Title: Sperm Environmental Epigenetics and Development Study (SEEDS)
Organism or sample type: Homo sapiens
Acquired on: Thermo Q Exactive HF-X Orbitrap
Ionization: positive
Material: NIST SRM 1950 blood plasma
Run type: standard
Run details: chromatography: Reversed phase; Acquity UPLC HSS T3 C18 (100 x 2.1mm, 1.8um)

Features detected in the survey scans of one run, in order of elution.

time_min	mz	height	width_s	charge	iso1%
15.05	267.229	5.3e5	17	-	-
15.05	93.070	3.3e5	20	-	-
15.08	163.112	6.5e5	14	-	-
15.08	166.981	5.1e5	83	-	-
15.08	113.107	3.9e5	259	-	-
15.08	160.133	2.4e5	31	-	-
15.10	395.277	2.6e6	8	-	-
15.10	281.248	8.9e5	9	-	-
15.10	128.964	2.4e5	14	-	-
15.13	321.240	4.6e6	11	1	18
15.13	319.224	4.2e6	11	1	20
15.13	311.219	1.4e6	8	-	-
15.15	516.307	7.3e6	5	1	26
15.15	275.626	5.5e6	5	-	-
15.15	274.625	4.9e6	5	-	-
15.15	283.224	2.8e6	5	-	-
15.15	276.623	2.1e6	5	-	-
15.15	337.235	8.5e5	8	-	-
15.15	757.867	8.2e5	53	-	-
15.15	311.258	4.9e5	11	-	-
15.15	151.008	4.2e5	26	-	-
15.15	307.261	3.8e5	36	-	-
15.15	223.130	2.9e5	57	-	-
15.18	293.208	9.4e5	9	-	-
15.18	183.027	4.3e5	24	-	-
15.18	138.952	3.6e5	189	-	-
15.18	119.086	3.6e5	23	-	-
15.18	197.006	3.3e5	16	-	-
15.18	128.107	3.2e5	60	-	-
15.18	237.110	3.1e5	57	-	-
15.18	154.123	2.4e5	17	-	-
15.18	168.976	2.4e5	12	-	-
15.18	132.066	2.3e5	9	-	-
15.21	80.948	2.4e6	212	-	-
15.21	487.267	1.6e6	9	-	-
15.21	185.079	4.8e5	149	-	-
15.21	189.980	3.0e5	16	-	-
15.21	129.102	2.9e5	14	-	-
15.21	153.091	2.8e5	19	-	-
15.21	187.982	2.8e5	13	-	-
15.23	759.864	1.7e6	80	2	88
15.26	463.267	5.6e5	9	-	-
15.26	756.869	4.5e5	71	-	-
15.26	170.985	2.9e5	9	-	-
15.28	184.073	7.2e6	9	1	9
15.28	283.224	3.6e6	6	-	-
15.28	439.267	2.1e6	9	-	-
15.28	349.235	6.8e5	13	-	-
15.28	399.274	5.4e5	13	-	-
15.28	141.089	3.5e5	79	-	-
15.28	176.128	3.2e5	101	-	-
15.28	308.972	2.8e5	24	-	-
15.28	391.284	2.6e5	13	-	-
15.28	134.115	2.3e5	9	-	-
15.31	482.324	1.0e7	9	-	-
15.31	758.867	1.2e6	60	2	80
15.31	139.075	1.0e6	11	-	-
15.31	131.980	3.6e5	127	-	-
15.31	548.504	3.3e5	11	-	-
15.31	101.060	2.6e5	19	-	-
15.31	361.235	2.4e5	11	-	-
15.34	327.250	2.3e6	5	-	-
15.34	122.985	3.8e5	42	-	-
15.34	193.131	2.5e5	19	-	-
15.34	167.107	2.5e5	9	-	-
15.36	107.049	2.6e6	26	-	-
15.36	331.224	2.6e6	6	-	-
15.36	553.460	1.8e6	23	-	-
15.36	121.065	4.7e5	26	-	-
15.36	761.863	3.6e5	29	-	-
15.36	106.964	3.5e5	13	-	-
15.36	118.125	3.5e5	11	-	-
15.39	369.352	3.8e6	11	1	28
15.39	307.224	1.6e6	8	-	-
15.39	172.979	1.3e6	5	-	-
15.39	130.086	1.1e6	11	-	-
15.39	136.074	2.8e5	61	-	-
15.41	375.250	2.9e6	6	-	-
15.41	228.232	2.3e6	6	-	-
15.41	129.091	2.9e5	19	-	-
15.41	313.162	2.9e5	70	-	-
15.44	289.631	1.0e7	4	-	-
15.44	287.135	5.2e6	4	-	-
15.44	287.129	5.0e6	4	-	-
15.44	271.658	2.9e6	4	-	-
15.44	349.183	3.4e5	15	-	-
15.46	299.633	9.1e6	4	-	-
15.46	301.631	4.3e6	4	-	-
15.46	419.277	2.3e6	6	-	-
15.46	455.927	2.7e5	7	-	-
15.48	129.030	1.0e7	7	-	-
15.48	321.240	6.6e6	6	-	-
15.48	240.099	3.5e6	7	-	-
15.48	263.237	1.8e6	6	-	-
15.48	313.274	1.7e6	10	-	-
15.48	463.303	1.3e6	7	-	-
15.48	283.263	1.2e6	13	-	-
15.48	125.000	1.2e6	6	-	-
15.48	269.247	5.3e5	13	-	-
15.51	365.193	3.4e6	4	-	-
15.51	507.330	7.4e5	6	-	-
15.53	323.256	3.3e6	8	-	-
15.53	95.086	1.4e6	12	-	-
15.53	363.250	6.1e5	13	-	-
15.56	119.086	8.6e6	4	-	-
15.56	449.290	7.8e6	13	1	26
15.56	293.151	5.6e6	7	-	-
15.56	297.240	3.9e6	6	-	-
15.56	91.054	3.2e6	7	-	-
15.56	94.041	6.5e5	13	-	-
15.56	93.070	3.4e5	9	-	-
15.56	113.071	3.0e5	25	-	-
15.56	174.128	2.7e5	25	-	-
15.58	513.283	6.9e6	7	-	-
15.58	371.258	1.7e6	7	-	-
15.58	148.097	4.5e5	169	-	-
15.58	109.065	3.9e5	101	-	-
15.58	97.040	3.2e5	25	-	-
15.58	119.987	2.9e5	10	-	-
15.61	321.240	8.8e6	7	1	17
15.61	133.035	5.3e6	14	-	-
15.61	107.049	3.2e6	10	-	-
15.61	173.079	3.2e6	12	-	-
15.61	553.460	2.0e6	11	-	-
15.61	281.246	9.5e5	21	-	-
15.61	511.284	4.5e5	19	-	-
15.61	548.504	4.2e5	6	-	-
15.61	88.968	3.6e5	22	-	-
15.61	221.012	3.5e5	37	-	-
15.61	236.072	3.3e5	73	-	-
15.63	389.268	7.0e6	9	-	-
15.63	375.251	4.9e6	6	-	-
15.63	431.279	3.4e6	7	-	-
15.63	467.300	2.4e6	9	-	-
15.63	473.290	1.9e6	10	-	-
15.63	313.143	7.9e5	7	-	-
15.63	485.323	4.9e5	13	-	-
15.63	156.999	3.5e5	35	-	-
15.63	154.123	2.9e5	16	-	-
15.67	292.646	9.0e6	4	-	-
15.67	98.984	1.2e6	7	-	-
15.70	544.338	5.0e6	5	-	-
15.70	297.240	4.1e6	8	-	-
15.70	368.425	3.4e5	7	-	-
15.72	97.028	2.6e6	9	-	-
15.72	758.368	7.4e5	94	-	-
15.75	515.299	1.5e6	13	1	27
15.75	475.415	4.3e5	29	-	-
15.75	251.042	3.3e5	12	-	-
15.75	190.978	3.3e5	19	-	-
15.77	570.356	9.8e6	8	-	-
15.77	383.279	4.7e6	10	-	-
15.77	154.956	3.5e6	30	-	-
15.77	107.049	3.1e6	9	-	-
15.77	436.327	2.4e6	8	-	-
15.77	521.226	1.8e6	8	-	-
15.77	239.237	1.4e6	13	-	-
15.77	271.263	1.3e6	9	-	-
15.77	519.225	1.0e6	9	-	-
15.77	503.253	9.8e5	9	-	-
15.77	554.463	9.0e5	29	-	-
15.77	127.039	8.9e5	15	-	-
15.77	309.240	8.4e5	6	-	-
15.77	523.221	7.9e5	17	-	-
15.77	149.060	5.6e5	36	-	-
15.77	757.370	4.4e5	92	-	-
15.77	131.118	4.1e5	54	-	-
15.77	185.974	3.4e5	16	-	-
15.77	255.156	3.0e5	12	-	-
15.77	142.086	2.9e5	13	-	-
15.80	99.042	3.9e5	24	-	-
15.80	129.091	3.2e5	18	-	-
15.80	215.053	2.5e5	9	-	-
15.82	433.294	9.0e5	12	-	-
15.82	377.016	3.1e5	19	-	-
15.85	290.638	8.8e6	9	-	-
15.85	184.073	2.7e6	6	-	-
15.85	240.099	2.2e6	9	-	-
15.85	475.305	7.7e5	12	-	-
15.85	533.341	7.6e5	10	-	-
15.85	74.068	7.4e5	133	-	-
15.85	273.167	7.1e5	12	-	-
15.85	349.183	5.4e5	13	-	-
15.87	491.298	5.1e6	12	1	26
15.87	451.305	4.0e6	6	-	-
15.87	142.123	3.6e5	25	-	-
15.87	227.006	3.5e5	12	-	-
15.87	180.980	2.9e5	12	-	-
15.87	163.075	2.7e5	12	-	-
15.92	429.261	1.8e6	9	-	-
15.92	171.138	9.5e5	6	-	-
15.92	135.033	6.0e5	19	-	-
15.92	183.027	3.6e5	16	-	-
15.92	203.053	2.4e5	13	-	-
15.95	507.366	1.9e6	7	-	-
15.95	309.276	8.1e5	19	-	-
15.95	309.240	6.2e5	13	-	-
15.95	307.224	5.3e5	12	-	-
15.97	287.237	7.3e6	7	-	-
15.97	91.054	3.6e6	6	-	-
